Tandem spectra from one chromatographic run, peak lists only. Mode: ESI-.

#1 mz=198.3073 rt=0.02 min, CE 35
143.8995 = 9%
155.1076 = 20%
159.2075 = 10%
160.8417 = 43%
161.8635 = 8%
162.8385 = 100%
183.8954 = 9%

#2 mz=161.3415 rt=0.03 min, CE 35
57.0344 = 52%
59.0136 = 96%
73.0294 = 55%
88.9327 = 57%
99.0447 = 100%
101.0240 = 67%
125.8726 = 63%

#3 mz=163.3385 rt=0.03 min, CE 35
74.9534 = 33%
74.9944 = 26%
103.0446 = 28%
118.9921 = 92%
119.0498 = 67%
120.0453 = 100%
136.0401 = 58%
159.1531 = 29%

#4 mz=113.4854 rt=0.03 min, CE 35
68.9956 = 100%

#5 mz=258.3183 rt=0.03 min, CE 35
68.9956 = 4%
102.9484 = 76%
112.9852 = 19%
145.9414 = 8%
146.9382 = 93%
170.9358 = 5%
215.1280 = 13%
219.8449 = 43%
221.8417 = 100%
222.8420 = 6%

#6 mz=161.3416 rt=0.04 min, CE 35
59.0137 = 55%
73.0293 = 43%
99.0448 = 41%
101.0240 = 63%
125.8728 = 100%

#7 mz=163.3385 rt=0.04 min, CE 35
92.0503 = 44%
116.0901 = 36%
118.9921 = 100%
119.0498 = 58%
120.0450 = 89%
127.8697 = 41%
136.0396 = 48%

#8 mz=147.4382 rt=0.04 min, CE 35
58.9588 = 48%
59.0136 = 3%
100.9327 = 5%
102.9484 = 100%

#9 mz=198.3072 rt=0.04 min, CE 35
74.0246 = 3%
155.1072 = 4%
160.8416 = 36%
162.8386 = 100%

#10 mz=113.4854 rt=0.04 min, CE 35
68.9955 = 100%

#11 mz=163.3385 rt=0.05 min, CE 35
57.9923 = 28%
118.9922 = 80%
120.0452 = 100%
127.8697 = 28%
136.0400 = 42%

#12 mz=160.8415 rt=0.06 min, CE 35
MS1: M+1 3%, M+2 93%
56.0458 = 1%
57.0343 = 1%
59.0138 = 1%
99.0451 = 1%
125.8729 = 1%
159.1254 = 1%
159.1345 = 1%
160.8416 = 100%

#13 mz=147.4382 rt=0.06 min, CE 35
44.9981 = 8%
56.9432 = 4%
58.9588 = 70%
59.0137 = 7%
100.9328 = 6%
102.9485 = 100%

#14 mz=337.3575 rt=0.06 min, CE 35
102.9484 = 56%
146.9382 = 100%
190.9276 = 6%

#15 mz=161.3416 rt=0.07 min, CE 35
52.0063 = 40%
57.0344 = 67%
59.0137 = 36%
61.0811 = 35%
85.0292 = 45%
99.0447 = 54%
104.8732 = 36%
125.8728 = 100%

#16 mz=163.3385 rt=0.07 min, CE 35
89.0707 = 21%
118.9922 = 100%
120.0452 = 64%
127.8699 = 57%
136.0402 = 32%

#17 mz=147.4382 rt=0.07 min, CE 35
58.9588 = 49%
59.0137 = 5%
100.9328 = 5%
102.9484 = 100%

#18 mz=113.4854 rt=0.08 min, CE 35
68.9955 = 100%

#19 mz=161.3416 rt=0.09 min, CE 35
59.0137 = 55%
73.0294 = 28%
99.0448 = 56%
125.8728 = 100%
143.8646 = 47%
146.9335 = 27%

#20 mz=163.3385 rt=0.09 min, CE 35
118.9923 = 100%
120.0454 = 100%
125.8731 = 54%
127.8702 = 55%
136.0400 = 42%

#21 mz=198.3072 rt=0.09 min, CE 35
160.8416 = 36%
162.8386 = 100%

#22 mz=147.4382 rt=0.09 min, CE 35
44.9981 = 8%
56.9432 = 3%
58.9588 = 65%
59.0136 = 7%
100.9330 = 5%
102.9485 = 100%

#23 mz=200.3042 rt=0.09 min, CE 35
87.0448 = 4%
113.0604 = 4%
139.1124 = 3%
162.8386 = 100%
164.8356 = 89%

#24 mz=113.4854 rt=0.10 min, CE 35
68.9955 = 100%

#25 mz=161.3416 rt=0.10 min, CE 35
59.0136 = 32%
82.9948 = 26%
98.9987 = 27%
125.8729 = 100%

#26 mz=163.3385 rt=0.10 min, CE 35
118.9923 = 100%
119.0499 = 63%
120.0453 = 79%
127.8698 = 59%
136.0401 = 54%
141.9530 = 34%
142.8812 = 36%

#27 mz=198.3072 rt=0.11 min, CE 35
160.8415 = 34%
162.8385 = 100%

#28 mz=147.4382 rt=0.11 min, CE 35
58.9588 = 50%
59.0136 = 5%
100.9329 = 5%
102.9485 = 100%
129.0189 = 3%

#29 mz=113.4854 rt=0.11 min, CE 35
68.9956 = 100%

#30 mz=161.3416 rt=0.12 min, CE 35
59.0137 = 41%
99.0450 = 56%
125.8729 = 100%

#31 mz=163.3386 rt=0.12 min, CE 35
72.9875 = 30%
92.0501 = 35%
118.9923 = 72%
119.0498 = 38%
120.0451 = 100%
125.8728 = 44%
127.8697 = 48%
129.0204 = 29%

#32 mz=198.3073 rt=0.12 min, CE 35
160.8416 = 36%
162.8386 = 100%

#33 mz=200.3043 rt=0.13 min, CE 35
139.1123 = 3%
162.8386 = 100%
164.8356 = 89%

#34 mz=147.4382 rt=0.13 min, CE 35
56.9431 = 4%
58.9588 = 49%
59.0137 = 7%
100.9329 = 5%
102.9485 = 100%

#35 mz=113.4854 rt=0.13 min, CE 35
68.9956 = 100%

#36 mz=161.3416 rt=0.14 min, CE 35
59.0137 = 42%
123.8867 = 22%
125.8729 = 100%
146.0914 = 21%

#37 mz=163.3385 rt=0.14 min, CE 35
118.9922 = 70%
119.0497 = 40%
120.0452 = 100%
125.8728 = 46%
127.8698 = 89%
136.0402 = 38%

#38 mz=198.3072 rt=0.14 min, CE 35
160.8416 = 36%
162.8386 = 100%

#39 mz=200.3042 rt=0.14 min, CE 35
162.8387 = 100%
164.8356 = 100%

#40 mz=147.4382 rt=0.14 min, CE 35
56.9431 = 4%
58.9588 = 51%
59.0137 = 8%
85.0292 = 3%
100.9328 = 5%
102.9484 = 100%
129.0188 = 3%

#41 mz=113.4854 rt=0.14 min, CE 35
68.9955 = 100%

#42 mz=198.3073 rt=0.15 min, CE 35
160.8415 = 32%
162.8386 = 100%

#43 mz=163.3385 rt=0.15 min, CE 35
114.1088 = 19%
118.9923 = 61%
120.0449 = 100%
125.8728 = 46%
127.8699 = 63%
136.0403 = 38%

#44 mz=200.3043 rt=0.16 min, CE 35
162.8386 = 100%
164.8356 = 99%
165.8361 = 3%

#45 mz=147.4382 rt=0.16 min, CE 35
44.9982 = 11%
56.9432 = 3%
58.9588 = 74%
59.0137 = 11%
85.0293 = 4%
87.9252 = 3%
100.9329 = 6%
102.9485 = 100%

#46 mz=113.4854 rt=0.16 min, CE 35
68.9956 = 100%

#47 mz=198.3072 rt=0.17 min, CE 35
160.8416 = 35%
162.8386 = 100%

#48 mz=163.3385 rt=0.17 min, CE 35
95.0227 = 13%
106.9021 = 13%
118.9921 = 39%
119.0503 = 14%
120.0452 = 61%
125.8727 = 53%
127.8699 = 100%
136.0399 = 23%
151.8999 = 11%
158.0965 = 11%

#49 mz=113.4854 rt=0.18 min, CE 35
68.9955 = 100%

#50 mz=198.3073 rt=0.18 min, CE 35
160.8416 = 36%
162.8385 = 100%

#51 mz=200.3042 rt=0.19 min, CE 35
162.8386 = 100%
164.8356 = 91%

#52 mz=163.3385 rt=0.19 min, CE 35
52.9096 = 16%
80.9710 = 15%
92.0502 = 20%
118.9922 = 65%
119.0499 = 43%
120.0450 = 69%
125.8728 = 67%
127.8698 = 100%
136.0399 = 46%
139.8270 = 16%

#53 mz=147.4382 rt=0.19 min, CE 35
56.9431 = 3%
58.9588 = 52%
59.0137 = 8%
85.0292 = 3%
99.0085 = 3%
100.9329 = 5%
102.9484 = 100%
129.0189 = 4%

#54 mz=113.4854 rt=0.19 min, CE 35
68.9955 = 100%

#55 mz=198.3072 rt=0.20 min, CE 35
160.8416 = 39%
162.8386 = 100%

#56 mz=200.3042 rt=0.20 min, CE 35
162.8386 = 100%
164.8356 = 86%

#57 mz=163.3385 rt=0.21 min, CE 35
85.0533 = 12%
85.1014 = 10%
118.9923 = 53%
119.0500 = 31%
120.0452 = 64%
125.8728 = 43%
126.8657 = 11%
127.8698 = 100%
136.0399 = 31%

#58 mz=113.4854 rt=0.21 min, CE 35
68.9956 = 100%

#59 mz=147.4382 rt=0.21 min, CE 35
44.9982 = 9%
55.0188 = 4%
58.9588 = 68%
59.0137 = 13%
75.0085 = 3%
85.0293 = 4%
99.0086 = 3%
100.9328 = 6%
102.9485 = 100%
129.0193 = 4%

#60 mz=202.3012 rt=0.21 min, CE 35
164.8357 = 100%
166.8327 = 29%

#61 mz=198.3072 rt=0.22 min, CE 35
160.8416 = 34%
162.8386 = 100%

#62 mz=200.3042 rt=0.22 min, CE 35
162.8386 = 100%
164.8356 = 88%

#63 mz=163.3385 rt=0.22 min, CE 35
75.8834 = 12%
92.0501 = 16%
118.0295 = 12%
118.9923 = 53%
119.0500 = 33%
120.0452 = 73%
125.8730 = 37%
127.8698 = 100%
136.0399 = 27%
148.8600 = 11%

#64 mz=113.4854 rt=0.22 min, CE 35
68.9956 = 100%

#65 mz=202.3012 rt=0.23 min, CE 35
164.8356 = 100%
166.8327 = 32%

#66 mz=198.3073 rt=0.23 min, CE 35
160.8416 = 38%
162.8386 = 100%

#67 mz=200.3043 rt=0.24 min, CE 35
162.8386 = 100%
164.8356 = 92%

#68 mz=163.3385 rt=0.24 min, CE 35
88.0991 = 13%
118.0299 = 14%
118.9099 = 16%
118.9922 = 60%
119.0501 = 34%
119.9067 = 14%
120.0452 = 78%
125.8728 = 62%
127.8699 = 100%
136.0400 = 51%

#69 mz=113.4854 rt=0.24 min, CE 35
68.9956 = 100%

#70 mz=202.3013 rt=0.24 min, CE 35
164.8356 = 100%
166.8327 = 31%

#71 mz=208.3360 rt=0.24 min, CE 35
101.9406 = 5%
125.8729 = 54%
127.8699 = 100%
162.8386 = 28%
163.8464 = 30%

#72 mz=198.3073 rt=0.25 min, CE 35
160.8416 = 34%
162.8386 = 100%

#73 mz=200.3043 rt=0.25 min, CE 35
162.8386 = 100%
164.8356 = 86%

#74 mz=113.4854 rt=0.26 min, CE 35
68.9955 = 100%

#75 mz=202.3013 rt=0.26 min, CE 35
164.8357 = 100%
166.8327 = 31%

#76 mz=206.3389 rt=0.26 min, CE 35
125.8729 = 100%
160.8416 = 19%
161.8494 = 20%

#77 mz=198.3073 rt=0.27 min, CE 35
160.8416 = 37%
162.8386 = 100%

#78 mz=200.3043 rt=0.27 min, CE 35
162.8386 = 100%
164.8356 = 90%

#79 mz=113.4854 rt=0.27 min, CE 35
68.9955 = 100%

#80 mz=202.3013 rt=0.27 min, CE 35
164.8356 = 100%
166.8327 = 32%

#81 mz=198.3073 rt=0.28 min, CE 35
160.8416 = 41%
162.8386 = 100%

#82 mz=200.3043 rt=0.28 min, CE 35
162.8386 = 100%
164.8356 = 86%

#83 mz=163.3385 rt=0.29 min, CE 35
118.9923 = 81%
119.0499 = 26%
119.8658 = 14%
120.0451 = 99%
125.8727 = 65%
127.8699 = 100%
136.0402 = 33%
159.0478 = 14%
159.0882 = 13%

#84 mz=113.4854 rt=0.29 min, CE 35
68.9956 = 100%

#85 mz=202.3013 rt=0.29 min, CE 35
164.8356 = 100%
166.8327 = 32%

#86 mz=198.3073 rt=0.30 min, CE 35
160.8416 = 35%
162.8386 = 100%

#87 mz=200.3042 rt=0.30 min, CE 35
162.8386 = 100%
164.8356 = 87%

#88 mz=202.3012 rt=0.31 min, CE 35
164.8356 = 100%
166.8327 = 33%

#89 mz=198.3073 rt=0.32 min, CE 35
160.8415 = 38%
162.8386 = 100%

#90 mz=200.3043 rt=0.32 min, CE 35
162.8386 = 100%
164.8356 = 91%

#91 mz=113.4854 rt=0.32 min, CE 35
68.9955 = 100%

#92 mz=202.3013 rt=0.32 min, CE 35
164.8356 = 100%
166.8327 = 30%

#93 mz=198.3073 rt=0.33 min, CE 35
160.8416 = 39%
162.8386 = 100%

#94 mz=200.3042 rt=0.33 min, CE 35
162.8386 = 100%
164.8356 = 87%

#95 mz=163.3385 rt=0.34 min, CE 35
92.0501 = 12%
118.9922 = 70%
119.0500 = 41%
120.0451 = 87%
125.8728 = 67%
126.9124 = 10%
127.8699 = 100%
136.0399 = 36%
139.9064 = 10%
140.0060 = 8%

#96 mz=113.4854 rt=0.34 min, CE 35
68.9955 = 100%

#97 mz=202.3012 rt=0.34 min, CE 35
164.8356 = 100%
166.8327 = 32%

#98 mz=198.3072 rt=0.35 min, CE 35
160.8416 = 36%
162.8386 = 100%

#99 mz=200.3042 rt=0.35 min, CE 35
162.8386 = 100%
164.8356 = 92%

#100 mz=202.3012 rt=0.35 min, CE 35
164.8357 = 100%
166.8327 = 34%

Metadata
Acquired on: Thermo Orbitrap Exploris 480
Study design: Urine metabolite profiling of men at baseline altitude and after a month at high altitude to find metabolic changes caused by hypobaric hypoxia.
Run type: pooled QC
This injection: sample source: Solvent Mixture; chromatography: Reversed phase; ACQUITY UPLC HSS C18 (100 x 2.1mm,1.8um)
Title: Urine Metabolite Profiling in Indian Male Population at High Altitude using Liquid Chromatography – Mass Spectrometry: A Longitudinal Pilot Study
